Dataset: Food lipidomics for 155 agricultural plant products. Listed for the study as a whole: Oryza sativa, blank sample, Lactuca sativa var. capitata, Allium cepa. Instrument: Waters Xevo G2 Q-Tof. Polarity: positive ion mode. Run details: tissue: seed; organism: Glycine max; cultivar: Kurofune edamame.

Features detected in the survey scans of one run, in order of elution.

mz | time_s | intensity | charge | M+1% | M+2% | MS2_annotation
787.567 | 248 | 3.3e3 | - | - | - |
730.535 | 250 | 2.0e5 | 1 | 49 | 16 | C40H77NO8P+
880.586 | 250 | 5.5e4 | 1 | 49 | - |
713.508 | 250 | 1.1e4 | - | - | - |
766.559 | 250 | 8.9e3 | - | - | - |
601.518 | 250 | 8.1e3 | - | - | - |
960.743 | 250 | 5.8e3 | 1 | 53 | - |
688.488 | 250 | 3.4e3 | - | - | - |
816.622 | 252 | 7.6e3 | - | - | - |
758.567 | 254 | 3.2e6 | 1 | 47 | 12 | PC 34:2, C42H80NO8P [M+H]+
411.359 | 256 | 1.5e4 | - | - | - |
784.583 | 259 | 2.1e6 | 1 | 47 | 13 |
716.521 | 259 | 7.5e5 | 1 | 42 | 11 | PE 34:2, C39H74NO8P [M+H]+
784.890 | 259 | 9.2e3 | - | - | - |
842.634 | 259 | 8.6e3 | 1 | 51 | - |
680.523 | 259 | 2.8e3 | - | - | - |
747.567 | 259 | 2.4e3 | - | - | - |
796.590 | 260 | 5.6e3 | - | - | - |
742.537 | 262 | 2.3e5 | 1 | 47 | 13 | PE 36:3, C41H76NO8P [M+H]+
706.537 | 262 | 5.1e4 | 1 | 40 | - | C38H77NO8P+
652.551 | 262 | 3.9e3 | - | - | - |
734.567 | 264 | 6.2e4 | 1 | 42 | 13 |
810.599 | 264 | 2.7e4 | 1 | 51 | 15 |
692.544 | 264 | 4.6e3 | 1 | 40 | 14 |
764.521 | 264 | 3.7e3 | - | - | - |
772.584 | 266 | 5.3e4 | 1 | 49 | 15 | C43H83NO8P+
882.604 | 266 | 2.1e4 | - | - | - |
942.739 | 266 | 1.6e4 | 1 | 56 | - |
962.763 | 266 | 4.4e3 | 1 | 55 | - |
732.553 | 268 | 9.1e4 | 1 | 48 | - |
798.597 | 268 | 1.7e4 | 1 | 44 | 15 |
630.509 | 268 | 1.5e4 | - | - | - |
715.524 | 268 | 6.4e3 | - | - | - |
603.537 | 268 | 4.2e3 | - | - | - |
760.584 | 270 | 5.9e5 | 1 | 48 | 13 | PC 34:1, C42H82NO8P [M+H]+
430.379 | 270 | 1.8e4 | - | - | - |
429.371 | 270 | 8.0e3 | - | - | - |
940.722 | 273 | 1.0e4 | 1 | 58 | - |
718.536 | 275 | 8.5e4 | 1 | 48 | 11 | PE 34:1, C39H76NO8P [M+H]+
944.750 | 275 | 2.1e4 | 1 | 32 | 28 |
945.755 | 275 | 1.4e4 | 1 | 41 | - |
824.561 | 277 | 2.6e3 | - | - | - |
786.598 | 278 | 8.8e5 | 1 | 47 | 14 | C44H85NO8P+
808.578 | 278 | 9.6e3 | 1 | 52 | - |
844.651 | 278 | 6.2e3 | 1 | 59 | - |
812.615 | 282 | 4.5e4 | 1 | 51 | - | PC 38:3, C46H86NO8P [M+H]+
942.737 | 282 | 2.3e4 | 1 | 68 | - | C57H100NO9+
744.552 | 284 | 6.2e4 | 1 | 47 | 11 |
632.523 | 287 | 1.0e5 | 1 | 44 | 11 | DG 36:5, C39H66O5 [M+NH4]+
637.479 | 287 | 8.3e3 | - | - | - |
920.749 | 287 | 7.7e3 | 1 | 32 | - |
615.495 | 287 | 5.4e3 | - | - | - |
734.565 | 287 | 4.6e3 | 1 | 55 | - |
916.721 | 287 | 2.4e3 | 1 | 85 | - |
672.514 | 288 | 4.7e3 | - | - | - |
537.534 | 291 | 3.7e4 | 1 | 38 | 9 |
762.601 | 291 | 4.4e3 | 1 | 35 | - |
118.087 | 294 | 5.9e3 | - | - | - |
918.735 | 294 | 5.4e3 | 1 | 59 | - |
927.755 | 295 | 2.6e3 | - | - | - |
788.613 | 296 | 8.0e4 | 1 | 52 | 16 | PC 36:1, C44H86NO8P [M+H]+
758.562 | 296 | 5.6e3 | - | - | - |
873.695 | 296 | 3.0e3 | 1 | 87 | - |
965.687 | 296 | 2.3e3 | - | - | - |
944.749 | 297 | 3.4e4 | 1 | 52 | - |
608.522 | 297 | 2.7e4 | 1 | 41 | 10 |
926.737 | 297 | 8.0e3 | - | - | - |
940.721 | 297 | 3.7e3 | - | - | - |
958.730 | 297 | 3.5e3 | 1 | 84 | - |
949.707 | 297 | 2.9e3 | - | - | - |
816.649 | 299 | 1.6e4 | 1 | 52 | - | PC 38:1, C46H90NO8P [M+H]+
838.628 | 299 | 2.4e3 | - | - | - |
655.466 | 301 | 1.1e4 | 1 | 37 | - |
746.567 | 301 | 5.5e3 | - | - | - |
649.552 | 301 | 3.1e3 | 1 | 39 | - |
634.537 | 303 | 3.2e5 | 1 | 43 | 11 |
639.493 | 303 | 1.9e4 | 1 | 48 | 9 |
676.570 | 303 | 6.1e3 | 1 | 38 | - |
648.554 | 303 | 4.2e3 | - | - | - |
662.566 | 303 | 3.0e3 | 1 | 46 | - |
674.532 | 305 | 5.4e4 | - | - | - | C41H72NO6+
924.722 | 305 | 2.2e4 | 1 | 55 | - |
617.511 | 305 | 1.4e4 | - | - | - |
599.501 | 305 | 1.2e4 | - | - | - |
814.627 | 307 | 1.5e4 | 1 | 48 | - | PC 38:2, C46H88NO8P [M+H]+
929.758 | 310 | 9.1e3 | - | - | - |
934.714 | 310 | 3.2e3 | 1 | 46 | - |
933.715 | 310 | 3.2e3 | - | - | - |
922.712 | 312 | 1.6e4 | 1 | 62 | - |
875.710 | 312 | 6.0e3 | 1 | 65 | 19 |
949.699 | 312 | 4.8e3 | 1 | 78 | - |
772.583 | 312 | 3.3e3 | 1 | 35 | - |
934.730 | 312 | 2.9e3 | 1 | 50 | - |
902.725 | 312 | 2.6e3 | 1 | 78 | - |
663.452 | 313 | 1.4e4 | 1 | 40 | - |
680.477 | 313 | 1.3e4 | - | - | - | C42H67NO4P+
610.538 | 315 | 1.6e5 | 1 | 43 | 9 | DG 34:2, C37H68O5 [M+NH4]+
616.498 | 315 | 5.4e3 | - | - | - |
631.470 | 315 | 5.2e3 | 1 | 57 | - |
960.747 | 315 | 4.3e3 | - | - | - |
951.711 | 317 | 3.9e3 | - | - | - |
651.566 | 317 | 3.3e3 | - | - | - |
844.603 | 317 | 3.0e3 | 1 | 52 | - |
565.565 | 319 | 3.5e4 | - | - | - |
946.765 | 319 | 3.3e4 | 1 | 68 | - |
575.501 | 319 | 1.7e4 | - | - | - |
952.724 | 319 | 3.7e3 | - | - | - |
636.554 | 321 | 1.2e5 | 1 | 42 | 11 | DG 36:3, C39H70O5 [M+NH4]+
927.743 | 321 | 3.4e4 | - | - | - |
942.736 | 321 | 1.1e4 | - | - | - |
907.696 | 321 | 4.7e3 | 1 | 69 | 50 |
967.764 | 321 | 4.4e3 | - | - | - |
947.675 | 321 | 3.7e3 | - | - | - |
657.482 | 321 | 3.3e3 | - | - | - |
931.701 | 321 | 3.0e3 | - | - | - |
789.618 | 323 | 2.4e3 | - | - | - |
676.548 | 325 | 1.6e5 | 1 | 48 | 13 | C41H70O6 [M+NH4]+
1017.757 | 325 | 2.0e4 | 1 | 66 | - |
717.576 | 325 | 9.8e3 | - | - | - |
1000.733 | 325 | 9.2e3 | 1 | 55 | - |
601.517 | 325 | 9.0e3 | 1 | 39 | - |
844.684 | 327 | 1.7e4 | 1 | 52 | 19 | C48H93NO10 [M+H]+
920.751 | 327 | 9.1e3 | 1 | 56 | - |
930.768 | 327 | 7.3e3 | - | - | - |
877.726 | 327 | 3.8e3 | 1 | 59 | - |
1022.720 | 327 | 2.6e3 | - | - | - |
924.726 | 329 | 7.6e4 | 1 | 64 | - | C57H98NO8+
965.749 | 329 | 5.6e3 | 1 | 62 | - |
866.667 | 329 | 3.4e3 | 1 | 29 | - |
788.638 | 329 | 2.7e3 | - | - | - |
929.679 | 331 | 6.6e3 | 1 | 70 | - |
951.722 | 331 | 2.9e3 | - | - | - |
922.766 | 333 | 1.1e4 | 1 | 57 | - |
962.759 | 333 | 3.0e3 | - | - | - |
714.505 | 333 | 2.6e3 | - | - | - |
852.668 | 335 | 5.6e3 | 1 | 61 | - |
883.696 | 335 | 2.5e3 | - | - | - |
973.765 | 335 | 2.4e3 | - | - | - |
842.661 | 337 | 2.4e4 | 1 | 54 | 17 | PC 40:2, C48H92NO8P [M+H]+
612.555 | 337 | 2.3e4 | 1 | 42 | - |
993.759 | 337 | 1.1e4 | 1 | 64 | 25 |
976.731 | 337 | 6.1e3 | 1 | 63 | 28 |
893.725 | 337 | 4.9e3 | - | - | - |
970.791 | 337 | 3.4e3 | - | - | - |
940.756 | 337 | 3.1e3 | - | - | - |
948.781 | 339 | 2.6e4 | 1 | 55 | 22 |
972.779 | 339 | 8.7e3 | 1 | 49 | - |
909.713 | 339 | 5.6e3 | 1 | 64 | - |
802.628 | 339 | 2.7e3 | - | - | - |
1019.773 | 341 | 5.6e4 | 1 | 72 | 27 |
652.549 | 341 | 5.5e4 | 1 | 42 | - | C39H74NO6+
1002.747 | 341 | 2.7e4 | 1 | 65 | - |
840.667 | 341 | 1.2e4 | 1 | 61 | - |
1024.737 | 341 | 5.1e3 | - | - | - |
973.803 | 341 | 4.1e3 | - | - | - |
638.569 | 343 | 5.1e4 | 1 | 45 | - | DG 36:2, C39H72O5 [M+NH4]+
900.724 | 343 | 2.7e4 | 1 | 56 | - |
941.750 | 343 | 2.9e3 | - | - | - |
678.563 | 345 | 2.1e5 | 1 | 47 | - | C41H76NO6+
719.590 | 345 | 9.9e3 | - | - | - |
968.766 | 345 | 5.9e3 | - | - | - |
947.671 | 345 | 5.2e3 | 1 | 48 | - |
681.572 | 345 | 4.6e3 | - | - | - |
603.533 | 345 | 4.1e3 | 1 | 42 | - |
965.725 | 345 | 2.9e3 | - | - | - |
926.740 | 347 | 1.8e5 | 1 | 66 | - | C57H100NO8+
967.763 | 347 | 9.8e3 | 1 | 64 | - |
906.717 | 349 | 9.4e3 | - | - | - |
932.693 | 349 | 6.2e3 | - | - | - |
593.597 | 349 | 5.4e3 | - | - | - |
419.312 | 349 | 2.7e3 | - | - | - |
854.685 | 351 | 4.8e4 | 1 | 59 | 33 |
974.799 | 351 | 2.0e4 | 1 | 62 | - |
907.715 | 351 | 9.6e3 | - | - | - |
964.732 | 351 | 6.9e3 | - | - | - |
790.653 | 351 | 4.6e3 | 1 | 48 | - |
872.633 | 351 | 2.6e3 | 1 | 45 | - |
949.665 | 351 | 2.5e3 | - | - | - |
925.712 | 351 | 2.4e3 | - | - | - |
995.776 | 354 | 5.0e4 | 1 | 62 | 25 |
978.751 | 354 | 2.6e4 | 1 | 68 | 21 |
816.660 | 354 | 5.3e3 | - | - | - |
928.611 | 354 | 3.1e3 | - | - | - |
928.759 | 356 | 4.5e5 | 1 | 61 | - | C57H102NO8+
969.784 | 356 | 2.0e4 | 1 | 64 | - | C59H105N2O8+
933.718 | 356 | 1.1e4 | 1 | 52 | - |
893.724 | 356 | 5.2e3 | 1 | 48 | 78 |
814.632 | 356 | 3.9e3 | - | - | - |
950.799 | 358 | 1.5e4 | 1 | 59 | 20 |
1004.769 | 358 | 1.3e4 | 1 | 57 | 20 |
912.735 | 358 | 3.3e3 | - | - | - |
1021.791 | 360 | 2.8e4 | 1 | 58 | - |
1026.759 | 360 | 2.5e3 | - | - | - |
902.743 | 362 | 9.3e4 | 1 | 63 | - | C55H100NO8+
842.685 | 362 | 7.8e4 | 1 | 57 | 20 | C52H92NO7+
654.566 | 362 | 5.0e4 | 1 | 40 | - | C39H76NO6+
943.769 | 362 | 5.7e3 | - | - | - |
988.815 | 362 | 2.9e3 | 1 | 71 | - |
916.761 | 362 | 2.9e3 | 1 | 83 | - |
859.646 | 362 | 2.7e3 | - | - | - |
